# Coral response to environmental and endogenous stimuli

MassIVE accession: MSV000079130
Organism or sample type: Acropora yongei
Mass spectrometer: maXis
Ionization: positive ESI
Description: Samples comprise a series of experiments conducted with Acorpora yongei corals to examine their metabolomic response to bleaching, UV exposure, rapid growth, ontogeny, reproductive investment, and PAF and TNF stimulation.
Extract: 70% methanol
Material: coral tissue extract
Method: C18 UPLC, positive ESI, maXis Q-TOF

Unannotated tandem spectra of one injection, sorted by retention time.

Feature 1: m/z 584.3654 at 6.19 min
m/z|Abundance
107.967|12
129.066|13
151.038|11
151.133|13
184.075|10
253.061|14
269.112|11
293.132|10
307.216|10
369.195|26
425.266|14
481.254|27
525.279|100
526.282|37

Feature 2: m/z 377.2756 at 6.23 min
m/z|Abundance
95.088|35
105.069|43
117.069|25
119.087|32
131.085|51
141.071|26
143.084|30
145.102|100
159.114|31
171.116|40
183.116|32
185.136|26
187.148|26
243.215|35

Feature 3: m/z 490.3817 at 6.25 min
m/z|Abundance
101.055|10
104.107|95
105.108|15
109.102|11
132.104|51
184.081|10
252.148|10
256.232|10
261.061|10
322.903|10
337.231|10
390.895|10
417.251|12
490.375|100

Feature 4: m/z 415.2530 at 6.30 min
m/z|Abundance
107.082|49
121.103|57
132.091|54
145.105|50
147.058|54
169.006|52
169.052|52
222.135|50
236.071|51
267.102|56
330.830|54
339.155|86
352.052|50
357.178|100

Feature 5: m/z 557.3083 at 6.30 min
m/z|Abundance
95.085|10
109.100|20
110.033|7
110.102|6
123.117|13
125.132|6
221.228|9
239.238|68
240.242|10
257.248|19
258.255|8
276.260|8
313.273|100
314.280|34

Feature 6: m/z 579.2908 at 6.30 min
m/z|Abundance
115.039|6
146.974|5
149.020|4
221.119|3
230.995|9
232.001|4
249.005|9
313.271|4
341.051|24
342.053|5
353.267|100
354.269|23
355.275|4
395.270|3

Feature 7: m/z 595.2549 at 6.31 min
m/z|Abundance
181.085|14
246.960|15
249.107|11
264.970|33
282.981|20
296.991|17
300.989|15
302.985|21
357.015|18
375.023|36
462.158|11
467.195|12
577.216|17
595.247|100

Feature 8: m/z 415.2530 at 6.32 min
m/z|Abundance
105.033|13
149.093|14
157.095|14
234.046|16
261.103|13
279.139|14
308.093|14
319.126|13
335.107|12
339.165|47
340.157|17
340.182|22
345.230|13
415.248|100

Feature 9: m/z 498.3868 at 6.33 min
m/z|Abundance
95.090|12
104.108|17
109.097|10
144.106|11
184.075|50
227.146|10
236.150|100
236.246|11
237.154|19
264.970|9
311.137|10
313.266|10
480.371|14
481.375|13

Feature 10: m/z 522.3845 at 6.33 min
m/z|Abundance
169.045|17
184.074|91
202.067|18
217.215|16
236.148|100
237.166|27
417.305|17
418.298|26
433.224|33
433.291|84
434.298|34
435.294|34
463.289|16
522.379|45

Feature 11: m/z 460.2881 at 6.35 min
m/z|Abundance
120.967|11
145.997|18
176.993|100
195.003|13
267.284|5
290.938|5
337.272|17
338.273|9
361.207|6
399.225|16
417.238|85
418.244|20
419.249|6
451.210|4

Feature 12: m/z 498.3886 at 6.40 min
m/z|Abundance
104.111|8
184.074|15
198.969|8
223.136|9
236.151|100
237.153|23
240.023|8
259.180|9
285.300|8
286.303|8
338.228|9
440.229|8
457.234|8
480.369|55

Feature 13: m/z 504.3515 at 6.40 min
m/z|Abundance
104.106|43
124.074|12
146.982|11
163.072|13
176.989|20
180.953|10
204.049|11
215.021|13
371.204|12
401.307|12
443.250|14
445.267|100
446.274|39
447.281|28

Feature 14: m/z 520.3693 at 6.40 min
m/z|Abundance
104.108|42
136.061|14
184.073|100
207.982|14
236.150|46
247.170|15
254.005|25
300.100|16
433.288|20
451.209|23
461.313|14
476.239|27
505.372|16
517.395|16

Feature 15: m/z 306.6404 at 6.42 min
m/z|Abundance
95.089|21
96.090|21
124.998|38
136.930|67
159.113|29
167.146|20
184.075|100
192.961|27
194.098|23
210.965|26
213.980|24
239.108|22
240.104|31
291.128|26

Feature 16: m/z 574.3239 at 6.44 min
m/z|Abundance
98.985|8
107.085|11
135.114|12
163.151|8
173.021|14
184.074|100
185.081|12
291.129|8
298.987|8
371.222|8
389.304|76
390.309|29
391.311|16
402.296|10

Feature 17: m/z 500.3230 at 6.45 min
m/z|Abundance
106.066|75
124.076|100
125.000|21
181.025|18
186.030|16
200.130|17
204.041|44
205.050|15
236.149|31
260.066|22
267.092|18
381.161|12
480.362|23
498.381|30

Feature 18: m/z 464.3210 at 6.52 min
m/z|Abundance
109.104|15
142.026|17
155.010|19
161.131|15
182.028|14
257.190|13
292.299|100
293.302|32
294.308|15
303.841|13
310.307|37
311.314|44
445.290|20
461.280|15

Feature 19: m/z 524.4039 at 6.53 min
m/z|Abundance
97.026|9
106.062|11
113.063|8
131.004|8
162.112|9
213.165|9
236.149|100
237.152|14
237.177|7
252.162|7
385.231|8
393.293|8
506.383|27
507.376|11

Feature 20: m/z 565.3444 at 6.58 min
m/z|Abundance
151.050|80
177.090|76
183.174|71
195.025|79
226.957|85
255.107|76
261.151|80
331.136|70
353.199|100
377.236|84
420.907|76
483.237|70
505.359|70
563.333|80

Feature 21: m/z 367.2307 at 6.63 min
m/z|Abundance
97.983|64
119.085|62
143.085|86
148.124|62
157.099|95
171.118|100
174.128|61
175.132|79
211.134|61
215.065|62
300.200|64
350.246|66
350.334|67
365.204|84

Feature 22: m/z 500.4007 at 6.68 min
m/z|Abundance
145.100|21
196.961|22
220.935|23
236.148|100
237.157|18
243.140|18
267.254|18
275.202|23
299.142|21
325.902|21
331.132|18
349.379|18
482.279|19
500.396|45

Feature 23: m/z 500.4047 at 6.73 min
m/z|Abundance
125.060|13
135.005|14
150.127|13
156.026|15
236.150|100
237.160|26
320.881|14
339.126|16
339.166|14
343.210|14
371.171|14
385.210|17
482.384|46
483.393|34

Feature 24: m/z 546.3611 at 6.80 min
m/z|Abundance
104.107|41
146.982|13
176.990|6
184.076|5
213.047|5
304.745|5
341.300|14
342.303|5
443.244|8
451.263|5
487.279|100
488.281|36
489.280|10
490.283|6

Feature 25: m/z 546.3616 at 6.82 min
m/z|Abundance
104.107|42
146.984|27
184.077|20
207.997|11
217.089|11
265.099|10
266.033|12
336.866|11
341.305|34
375.997|9
461.271|12
487.280|100
488.280|36
546.353|10

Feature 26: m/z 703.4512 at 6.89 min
m/z|Abundance
296.363|9
307.160|8
325.166|9
351.167|11
356.250|9
363.123|8
363.213|100
363.258|10
364.215|29
365.217|13
373.236|17
402.267|9
606.265|9
683.415|10

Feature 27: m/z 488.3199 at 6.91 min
m/z|Abundance
120.966|12
145.996|14
176.993|69
195.006|12
220.033|8
294.314|6
295.323|6
308.937|6
365.295|9
427.250|12
445.268|100
446.271|28
447.276|10
472.332|6

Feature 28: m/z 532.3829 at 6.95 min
m/z|Abundance
104.106|33
105.109|5
146.986|13
218.978|6
235.155|6
261.038|5
265.138|6
294.319|5
321.233|6
384.078|5
473.301|100
473.410|6
474.304|36
475.307|6

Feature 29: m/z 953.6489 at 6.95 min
m/z|Abundance
104.110|16
263.120|11
381.978|15
399.240|19
445.276|27
445.328|21
466.317|14
488.309|100
489.317|51
532.365|11
535.277|12
647.397|18
712.160|15
713.281|14

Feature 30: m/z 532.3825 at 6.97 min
m/z|Abundance
104.107|42
105.109|13
169.024|12
199.160|14
234.197|15
276.203|13
406.193|14
429.267|19
473.299|100
474.302|31
476.308|24
481.275|13
492.388|12
495.320|12

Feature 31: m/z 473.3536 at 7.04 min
m/z|Abundance
107.076|90
107.967|70
139.040|80
181.119|71
187.989|79
275.140|94
294.206|79
316.065|79
359.246|71
405.227|90
409.211|79
413.700|94
471.276|91
471.302|100

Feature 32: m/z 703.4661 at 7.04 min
m/z|Abundance
121.099|15
209.152|15
355.223|20
369.208|100
373.242|16
376.259|17
400.251|28
411.981|15
439.202|16
553.814|17
567.181|27
625.432|17
664.204|15
700.371|17

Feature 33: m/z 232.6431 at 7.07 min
m/z|Abundance
149.039|21
166.080|49
170.076|19
173.084|21
175.087|28
179.148|19
184.093|18
185.045|25
193.098|100
203.145|20
204.020|19
212.119|22
221.129|28
223.097|18

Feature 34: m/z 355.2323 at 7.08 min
m/z|Abundance
109.098|63
117.070|53
119.083|52
121.089|80
129.069|55
131.087|64
133.102|56
145.102|100
146.100|91
155.082|50
159.117|81
169.103|54
173.130|52
214.160|54

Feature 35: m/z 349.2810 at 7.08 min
m/z|Abundance
121.101|15
123.080|100
124.082|16
135.082|12
135.115|17
137.098|12
147.114|12
159.116|15
179.143|36
220.078|13
247.204|11
275.200|10
293.211|67
331.262|12

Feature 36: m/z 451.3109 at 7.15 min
m/z|Abundance
133.101|20
137.131|14
147.041|19
204.111|21
212.047|14
251.159|14
261.037|14
323.244|14
332.193|31
400.249|17
415.278|39
416.282|39
433.294|100
434.292|19

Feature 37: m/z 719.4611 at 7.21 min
m/z|Abundance
164.084|7
184.072|5
213.124|7
233.119|8
244.108|4
245.116|100
246.119|14
353.208|5
369.198|4
371.181|14
371.220|44
372.189|8
372.224|10
373.233|5

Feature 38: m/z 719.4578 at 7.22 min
m/z|Abundance
154.059|10
184.074|12
193.085|13
207.105|9
233.111|9
245.117|100
246.119|26
337.216|9
353.203|10
371.183|34
371.217|45
372.187|15
372.221|20
423.833|9

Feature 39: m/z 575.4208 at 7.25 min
m/z|Abundance
109.108|18
137.064|21
184.080|24
194.084|21
221.122|23
240.918|22
323.242|24
331.209|17
353.192|20
387.283|19
425.269|18
458.337|19
547.226|19
575.413|100

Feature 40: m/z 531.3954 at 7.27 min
m/z|Abundance
104.106|66
111.047|73
114.974|74
157.122|68
203.007|63
231.122|66
260.074|71
330.215|90
353.135|78
353.233|72
367.191|100
399.216|74
441.758|66
449.214|68

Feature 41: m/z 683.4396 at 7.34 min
m/z|Abundance
107.964|7
173.082|4
184.075|8
335.245|5
351.181|3
353.209|100
354.211|22
355.217|12
376.888|4
380.913|4
403.284|3
487.240|4
631.129|3

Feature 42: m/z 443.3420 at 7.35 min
m/z|Abundance
111.117|53
117.070|58
123.082|50
133.104|54
161.134|58
181.087|100
207.142|64
265.086|57
321.224|53
339.215|58
341.195|51
349.275|55
383.220|54
441.236|59

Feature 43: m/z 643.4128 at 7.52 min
m/z|Abundance
123.040|12
237.062|13
308.983|13
341.179|100
349.312|12
353.217|13
355.806|15
359.185|20
369.211|13
403.309|15
454.811|12
463.167|14
494.952|13
566.711|13

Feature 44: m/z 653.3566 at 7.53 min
m/z|Abundance
532.325|34
561.281|23
562.281|22
575.312|100
576.319|63
591.347|24
593.321|87
594.324|42
595.326|26
609.343|31
610.356|36
610.395|21
635.331|81
636.336|47

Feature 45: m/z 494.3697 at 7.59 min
m/z|Abundance
113.100|12
151.109|12
165.053|12
186.098|14
222.014|13
237.152|12
267.031|13
279.167|14
322.347|100
323.352|39
340.363|37
392.202|15
420.324|30
421.201|12

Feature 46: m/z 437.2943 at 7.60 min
m/z|Abundance
137.094|16
165.091|28
221.116|17
275.163|18
308.938|16
332.202|20
333.202|17
339.214|16
349.199|23
350.208|27
369.220|19
403.284|100
404.291|24
405.283|30

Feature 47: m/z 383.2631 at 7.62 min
m/z|Abundance
95.083|59
107.082|59
117.066|87
119.086|65
120.078|100
121.088|57
122.094|56
131.081|65
133.097|56
134.103|60
223.921|58
317.206|66
324.325|76
367.272|64

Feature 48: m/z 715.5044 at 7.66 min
m/z|Abundance
226.948|8
331.241|8
355.224|100
356.227|25
357.238|18
378.326|13
379.219|9
379.331|13
380.236|13
383.251|22
384.256|8
502.830|8
543.336|8
713.398|8

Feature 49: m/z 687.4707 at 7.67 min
m/z|Abundance
184.070|15
192.946|5
203.106|6
251.172|6
300.289|7
352.212|5
355.143|5
355.224|100
356.229|27
357.256|6
359.250|12
375.248|6
376.880|6
381.243|6

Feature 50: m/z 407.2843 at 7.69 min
m/z|Abundance
109.114|24
128.987|20
136.080|17
149.138|23
161.138|22
173.134|19
186.945|18
187.092|20
281.171|21
295.154|100
309.161|26
323.220|19
330.206|17
349.182|18

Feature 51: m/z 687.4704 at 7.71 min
m/z|Abundance
104.106|8
125.062|10
151.145|8
210.088|11
352.246|11
353.198|10
355.225|100
356.233|14
357.228|12
359.255|16
422.861|10
617.222|8
627.080|9
653.318|10

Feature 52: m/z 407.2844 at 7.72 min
m/z|Abundance
99.082|46
117.064|42
132.103|38
149.024|83
161.133|43
165.080|40
173.130|44
177.018|40
281.170|97
282.182|39
287.104|50
295.153|100
296.156|75
355.262|52

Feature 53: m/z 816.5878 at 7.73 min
m/z|Abundance
163.115|13
184.075|100
185.077|12
239.092|12
303.903|12
343.884|16
357.246|12
483.372|13
553.313|13
790.454|12
796.551|13
799.563|13
814.537|12
816.579|29

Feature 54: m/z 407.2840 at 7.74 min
m/z|Abundance
104.106|62
137.101|53
175.046|59
184.072|100
193.079|57
227.041|68
234.091|57
294.899|58
295.154|83
305.245|55
305.269|63
313.203|53
347.196|49
348.261|48

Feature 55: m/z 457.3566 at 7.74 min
m/z|Abundance
177.010|92
195.103|86
235.127|68
236.925|84
237.121|86
255.124|69
325.127|77
328.231|100
338.247|63
349.208|96
384.117|75
402.312|66
415.272|72
437.461|68

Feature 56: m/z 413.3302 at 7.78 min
m/z|Abundance
125.102|80
139.004|71
209.080|71
217.105|60
237.155|64
313.212|69
318.039|62
330.213|55
331.227|100
335.274|50
349.223|52
373.212|57
375.252|64
411.126|53

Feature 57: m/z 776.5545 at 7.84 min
m/z|Abundance
163.150|18
184.074|100
185.069|28
186.086|13
325.938|13
371.180|14
401.238|12
423.229|12
430.309|12
501.299|13
504.897|17
537.363|14
714.423|12
776.548|44

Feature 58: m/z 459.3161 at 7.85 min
m/z|Abundance
109.103|12
173.084|16
193.098|17
216.046|13
258.929|13
271.087|11
282.142|12
310.149|10
319.218|11
343.194|14
387.184|13
403.315|13
427.280|11
457.349|100

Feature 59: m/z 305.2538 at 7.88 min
m/z|Abundance
93.069|38
95.085|55
105.069|95
107.085|81
117.068|46
119.085|100
121.101|53
131.085|49
133.101|70
135.116|56
145.100|40
147.116|69
175.148|41
185.135|39

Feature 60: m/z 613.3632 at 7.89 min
m/z|Abundance
121.065|32
121.100|35
133.101|42
145.102|33
209.133|34
213.165|33
223.147|36
225.159|59
291.210|37
319.206|28
341.179|33
395.202|29
553.329|100
554.344|37
